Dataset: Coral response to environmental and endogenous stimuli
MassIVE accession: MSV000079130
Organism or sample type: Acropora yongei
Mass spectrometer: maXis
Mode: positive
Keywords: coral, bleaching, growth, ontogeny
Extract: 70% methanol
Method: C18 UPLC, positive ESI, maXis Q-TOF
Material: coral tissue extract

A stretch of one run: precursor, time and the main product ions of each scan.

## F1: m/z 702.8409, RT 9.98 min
mz_values = [140.1449,140.9588,160.9695,184.8937,226.9536,256.9705,274.8823,294.9406,296.9396,320.2897,341.1774,343.1248,362.9293,363.9350,420.8629,430.9148,431.9171,566.3708,592.8309,593.3010,621.7695,634.3326]
intensity_values = [125,131,136,127,999,108,131,365,108,106,155,153,479,233,108,335,108,140,159,112,119,121]

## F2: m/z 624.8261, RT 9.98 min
mz_values = [123.0429,158.9674,200.9547,216.9223,218.9211,226.9528,268.9425,284.8835,285.9964,287.0980,362.9182,364.9304,377.2631,462.2309,464.3513,472.3751,514.8292,514.9783,536.1882,543.3455,556.1586,622.4445]
intensity_values = [190,350,897,323,156,999,156,241,194,166,170,221,173,228,184,173,156,187,173,166,184,197]

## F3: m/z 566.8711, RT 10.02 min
mz_values = [158.9660,159.9635,165.0551,169.0471,209.0768,216.9215,226.9525,226.9957,227.9529,265.9677,266.2469,278.1252,279.0852,294.9409,319.9050,430.9183,434.8917,437.2938,499.0926,500.3516,532.2551,565.3468]
intensity_values = [560,53,63,66,48,55,999,126,59,48,56,61,53,64,69,56,73,52,57,56,73,53]

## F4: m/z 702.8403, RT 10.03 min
mz_values = [158.9610,165.0884,166.1000,173.0764,218.9222,226.9518,227.0047,227.9485,228.9579,293.1588,294.9348,295.9465,336.9374,352.8847,362.9271,381.0567,386.8358,394.9016,430.8402,476.8797,508.3113,511.7946]
intensity_values = [122,81,81,66,54,999,64,91,77,60,98,63,57,56,380,63,67,57,56,56,56,66]

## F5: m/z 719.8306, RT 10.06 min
mz_values = [135.0054,158.9644,184.0729,226.9513,227.9588,228.9584,242.9294,243.9411,244.9706,257.0624,268.9354,269.9905,270.9724,310.9337,311.1482,311.9350,315.1595,362.9255,378.9187,381.3046,422.8730,430.9185]
intensity_values = [203,233,209,999,196,192,223,302,189,209,230,213,185,240,247,213,206,512,330,268,206,268]

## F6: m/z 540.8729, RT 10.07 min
mz_values = [111.0035,129.9881,132.9860,158.9637,184.8895,200.9536,220.9054,226.9550,252.8778,268.9391,270.9697,275.9258,281.1336,285.1319,298.9215,311.9356,323.1130,339.0888,339.1548,378.9128,413.3354,431.1892]
intensity_values = [158,139,158,512,169,999,161,386,139,254,153,145,126,166,121,139,121,123,158,217,155,155]

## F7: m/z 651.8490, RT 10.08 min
mz_values = [107.9695,132.9914,150.1292,158.9642,174.9408,200.9517,226.9521,227.2596,242.9265,291.1620,299.0833,317.2126,336.9276,354.9775,362.9206,410.8589,448.0883,469.9299,557.8116,581.4358,648.5509,650.3057]
intensity_values = [226,219,192,417,150,335,999,154,315,157,212,154,301,195,185,202,161,209,157,168,178,178]

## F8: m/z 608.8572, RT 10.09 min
mz_values = [132.9916,135.0012,158.9688,200.9529,226.9542,239.0831,248.8871,249.1854,265.9648,268.1238,270.9806,294.9333,295.1486,336.9268,402.0961,472.8940,524.8157,543.3359,547.5143,576.3841,589.3856,593.2425]
intensity_values = [63,68,123,999,209,75,77,70,75,80,87,89,60,127,65,60,66,71,61,90,63,77]

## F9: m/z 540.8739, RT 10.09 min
mz_values = [129.9844,135.0051,158.9645,200.9544,201.9615,226.9568,230.9587,242.9420,250.8879,266.9845,269.8734,271.0221,310.9347,331.1541,343.1688,348.8883,351.2453,360.8585,409.2067,506.4822,520.5887,537.3959]
intensity_values = [107,304,98,999,112,331,89,114,135,101,91,103,89,162,140,169,105,123,126,130,94,110]

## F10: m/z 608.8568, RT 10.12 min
mz_values = [103.0106,127.1132,129.9878,135.0015,158.9659,200.9524,201.9552,226.9520,249.1600,253.1808,263.0924,267.0974,269.8691,270.9884,294.9459,310.9336,311.1407,320.8585,356.9550,485.4252,491.4464,606.3365]
intensity_values = [96,88,130,84,183,999,88,220,87,103,82,80,93,88,117,84,100,125,90,119,82,90]

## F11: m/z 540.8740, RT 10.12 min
mz_values = [129.9871,135.0045,158.9602,197.9759,200.9521,226.9484,252.8864,268.9414,270.9822,292.8613,294.9391,298.9171,325.2007,336.9291,339.1609,357.1619,381.1602,413.2652,474.3173,494.3316,499.2330,539.3011]
intensity_values = [129,381,92,129,999,179,154,119,115,106,147,103,96,163,85,92,94,87,119,103,108,87]

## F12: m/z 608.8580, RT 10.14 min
mz_values = [132.9682,135.0016,175.0426,200.9528,226.9601,243.9400,265.1466,265.9541,270.9701,298.9059,299.1205,313.1982,334.8942,336.9271,378.9098,379.9535,402.9298,406.8542,447.1106,469.3381,546.3404,605.4330]
intensity_values = [154,272,157,999,229,164,131,139,229,162,136,154,136,470,131,157,182,136,134,144,146,141]

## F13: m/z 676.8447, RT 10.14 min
mz_values = [129.9857,132.9866,135.0046,158.9623,176.9726,200.9521,216.9269,226.9525,230.9281,265.9574,268.9401,270.9790,271.9529,326.0739,336.9244,337.9250,430.9240,473.8500,529.5211,545.3453,601.5005,673.5594]
intensity_values = [126,135,163,435,172,999,163,512,126,258,149,157,126,132,421,189,126,146,152,146,132,129]

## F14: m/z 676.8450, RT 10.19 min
mz_values = [135.0036,158.9627,200.9521,202.9608,221.9652,226.9550,239.0920,253.8816,276.1535,277.1797,310.9237,311.0044,336.9247,337.9349,362.9264,379.9148,390.8773,404.9098,427.0372,436.8937,476.8615,599.5062]
intensity_values = [165,351,999,183,195,409,226,232,165,205,165,183,602,174,302,177,168,217,162,171,162,174]

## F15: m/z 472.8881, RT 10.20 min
mz_values = [129.9903,130.9906,135.0001,158.9700,181.0921,200.9541,225.1193,226.9527,227.9559,244.9216,255.1579,268.8408,270.9735,332.1575,337.9179,346.2684,378.9186,420.8416,439.1804,470.3387,471.1898,471.3347]
intensity_values = [148,153,116,127,111,999,159,172,116,153,182,140,219,130,148,140,143,161,119,124,153,180]

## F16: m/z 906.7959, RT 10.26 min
mz_values = [135.0069,158.9624,159.9682,183.0631,216.9323,226.9512,228.9505,331.2258,362.9265,430.9144,462.9531,483.2229,498.8989,499.9054,532.8510,544.7970,566.8814,634.8707,676.8223,686.4866,702.8735,716.7856]
intensity_values = [133,173,142,153,162,443,159,136,528,999,133,142,321,224,133,131,270,142,187,190,193,131]

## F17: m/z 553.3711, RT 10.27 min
mz_values = [135.0023,146.0266,158.9629,200.9555,207.1728,216.9249,226.9502,263.2058,267.1042,268.1233,270.2816,279.1145,309.2099,313.1804,314.1887,323.1266,349.1851,357.8962,467.2923,551.3363,551.6302,553.3678]
intensity_values = [178,162,149,256,172,425,256,156,146,188,143,175,191,999,269,152,188,175,172,308,224,250]

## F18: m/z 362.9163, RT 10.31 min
mz_values = [90.9753,135.0003,158.9638,184.8937,226.9563,227.9563,231.0616,240.0596,253.1342,275.1231,291.2605,335.1317,346.2208,361.2481,361.3654]
intensity_values = [166,175,999,225,225,142,92,92,75,183,196,187,196,175,196]

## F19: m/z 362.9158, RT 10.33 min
mz_values = [90.9790,144.9299,158.9649,207.0700,226.9538,230.0635,235.0994,237.0227,240.0564,242.0555,243.1249,257.1170,303.1928,305.2095,361.2781]
intensity_values = [999,433,897,261,458,458,445,344,280,191,286,172,395,248,337]

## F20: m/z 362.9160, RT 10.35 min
mz_values = [90.9771,158.9664,159.1260,189.0539,226.9501,228.1239,230.0668,232.0597,242.0502,251.1205,303.1228,305.1462,330.1689,361.3681]
intensity_values = [542,999,126,222,525,206,239,176,218,168,168,151,101,122]

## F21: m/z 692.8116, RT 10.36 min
mz_values = [158.9619,167.0138,200.9536,216.9202,218.9215,226.9487,227.9586,250.1564,274.9573,292.1638,336.9246,352.8982,353.9125,366.9088,372.1460,421.8215,441.8698,470.9559,554.3748,607.4401,614.8641,689.4982]
intensity_values = [203,132,443,262,122,999,135,127,125,130,157,186,296,135,157,169,147,159,147,122,145,130]

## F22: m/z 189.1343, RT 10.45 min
mz_values = [100.9555,107.0698,119.0600,120.9633,134.0961,135.1031,136.1566,146.0908,148.1097,149.1197,159.0912,160.1145,168.0911,173.1130,174.1285,175.1360,187.1247,189.1337]
intensity_values = [220,158,124,130,999,168,69,312,55,312,137,189,141,155,213,172,155,196]

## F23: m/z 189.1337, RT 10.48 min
mz_values = [117.0579,118.0656,118.9625,129.0712,132.0798,134.0999,134.1532,135.1007,148.1124,149.1215,150.1237,157.8214,158.1040,159.0840,160.1098,172.1145,174.1259,174.1570,174.1807,175.1459,176.0954]
intensity_values = [162,56,283,131,205,657,56,342,177,999,140,81,171,156,190,118,283,65,59,205,205]

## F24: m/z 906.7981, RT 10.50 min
mz_values = [159.9715,181.0233,201.9621,226.9531,285.1159,294.9420,328.9026,362.9298,404.9036,430.9158,431.9231,433.9181,444.9566,497.2283,498.9072,515.8831,566.8853,634.8938,635.8788,692.8296,704.7928,803.8577]
intensity_values = [178,163,196,999,145,391,169,593,151,809,406,151,222,196,587,145,335,237,166,154,151,154]

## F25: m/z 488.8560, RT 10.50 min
mz_values = [90.9994,107.9698,135.0053,158.9657,200.9506,216.9214,217.9492,226.9478,228.9555,230.9322,233.0723,235.1001,248.9286,278.1691,279.1591,280.8708,287.1256,353.3456,361.2074,368.1737,426.8047,486.3426]
intensity_values = [189,124,108,999,213,436,95,273,158,137,129,110,116,110,139,105,142,105,110,168,131,147]

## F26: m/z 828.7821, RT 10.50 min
mz_values = [158.9691,172.1251,226.9547,270.9803,301.2045,309.1309,352.8983,353.0875,354.8986,362.9315,363.9336,369.9017,379.9242,420.8895,430.9171,466.2283,469.9269,498.9224,502.8742,606.3550,686.1929,689.4236]
intensity_values = [209,209,999,205,205,192,263,205,195,424,205,257,202,551,229,209,202,236,222,219,192,198]

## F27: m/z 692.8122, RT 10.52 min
mz_values = [158.9685,180.0976,200.9505,216.9239,226.9523,239.1295,268.9426,282.9587,284.9413,286.9127,352.8979,354.8866,362.9221,378.8924,398.8666,404.9028,461.3587,547.8548,554.4752,690.4814,691.1240,691.1559]
intensity_values = [169,224,186,351,999,176,158,258,224,162,351,265,231,196,169,296,172,162,155,165,186,190]

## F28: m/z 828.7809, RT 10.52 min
mz_values = [125.0289,158.9623,213.0756,216.9284,226.9548,243.9451,282.9822,294.9360,352.8994,355.9572,420.8929,421.9089,422.8894,430.9146,490.8721,539.1509,540.8895,547.3518,626.8495,629.5352,640.4828,706.8481]
intensity_values = [175,190,147,190,999,184,153,325,165,175,226,178,319,304,175,165,160,223,178,165,150,153]

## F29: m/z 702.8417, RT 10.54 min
mz_values = [177.0869,226.9519,227.9546,234.8951,242.9265,265.9677,271.0091,294.9387,296.9464,362.9297,363.9290,365.0291,430.9133,432.9185,459.4155,472.9029,475.2774,475.3165,498.8971,504.8623,566.8928,567.3515]
intensity_values = [83,862,148,73,145,84,86,137,91,534,108,91,999,79,79,113,76,75,353,81,130,71]

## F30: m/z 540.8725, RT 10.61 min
mz_values = [106.9480,129.9877,135.0048,158.9648,200.9519,202.9576,226.9590,230.9338,240.0865,252.8864,265.9863,294.8742,310.9267,320.8693,331.8306,336.9290,347.1942,365.8839,366.1656,421.2248,478.2785,492.2719]
intensity_values = [174,207,153,159,999,135,120,123,135,162,156,156,168,129,123,234,189,135,132,201,165,162]
